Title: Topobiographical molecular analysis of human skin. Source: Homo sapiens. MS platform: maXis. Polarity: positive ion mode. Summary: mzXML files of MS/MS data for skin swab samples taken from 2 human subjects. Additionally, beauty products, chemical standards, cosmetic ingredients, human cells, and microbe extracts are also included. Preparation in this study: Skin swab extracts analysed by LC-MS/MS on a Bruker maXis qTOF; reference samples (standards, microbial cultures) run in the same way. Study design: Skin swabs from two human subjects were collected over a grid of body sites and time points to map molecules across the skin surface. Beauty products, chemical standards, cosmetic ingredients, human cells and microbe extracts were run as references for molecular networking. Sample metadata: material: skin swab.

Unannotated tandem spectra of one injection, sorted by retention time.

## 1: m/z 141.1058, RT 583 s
mz,intensity
98.962,13
112.086,100
113.085,10
121.040,14
123.066,10

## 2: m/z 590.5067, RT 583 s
mz,intensity
95.086,6
103.138,7
199.167,11
227.197,18
255.230,100
256.233,28
269.246,16
270.985,7
283.265,14
284.264,13
337.106,10
521.222,10
573.504,17
588.469,8

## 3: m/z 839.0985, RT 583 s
mz,intensity
115.111,69
173.152,100
175.134,26
227.197,26
255.191,29
337.101,31
341.265,52
365.134,40
541.123,28
555.386,60
835.550,28
835.692,30
836.005,30
836.611,37

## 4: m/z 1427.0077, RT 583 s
mz,intensity
115.112,100
117.090,31
173.150,95
175.129,72
297.286,33
365.139,34
611.989,40
614.396,31
760.634,31
771.590,30
840.679,36
934.329,36
1132.954,31
1150.461,37

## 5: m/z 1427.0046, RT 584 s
mz,intensity
115.111,100
117.091,54
173.151,87
227.126,27
231.191,59
233.170,46
300.210,42
335.879,30
338.105,27
454.749,28
550.251,28
639.454,32
894.828,28
1133.408,34

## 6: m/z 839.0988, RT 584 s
mz,intensity
115.109,64
117.091,100
173.153,54
227.200,53
231.193,77
232.198,59
233.173,68
248.105,42
289.233,51
727.507,50
728.513,50
830.117,55
835.972,54
837.136,58

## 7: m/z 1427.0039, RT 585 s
mz,intensity
115.110,100
117.089,47
173.155,45
212.146,26
234.164,30
321.969,25
322.111,25
355.071,24
593.490,25
836.734,24
863.655,24
967.650,29
1408.324,25
1425.063,34

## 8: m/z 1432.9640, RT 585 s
mz,intensity
115.115,31
145.102,17
173.155,38
357.062,22
607.443,17
616.509,18
703.473,17
810.568,17
924.685,18
929.243,17
1428.071,66
1429.070,100
1430.083,56
1431.099,53

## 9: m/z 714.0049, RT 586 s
mz,intensity
115.110,80
173.152,100
231.193,70
232.200,23
233.175,25
234.173,20
241.195,22
269.722,36
270.221,20
270.720,21
289.238,22
298.735,30
327.759,33
712.041,25

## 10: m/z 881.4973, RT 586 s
mz,intensity
177.091,87
205.079,59
233.086,37
269.246,57
309.276,48
337.308,65
338.311,35
339.322,51
365.138,36
399.171,48
545.243,100
559.392,34
877.570,63
878.593,35

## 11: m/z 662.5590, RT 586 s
mz,intensity
117.088,24
121.063,15
227.200,40
255.229,28
269.241,32
281.248,100
282.244,17
283.261,94
284.263,17
301.217,16
417.303,17
578.470,17
643.551,16
660.577,94

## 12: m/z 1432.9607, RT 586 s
mz,intensity
117.091,23
158.966,19
231.193,18
273.176,18
337.094,18
411.410,22
465.801,18
605.455,20
842.294,21
1428.080,84
1429.085,100
1429.981,17
1430.074,98
1431.079,50
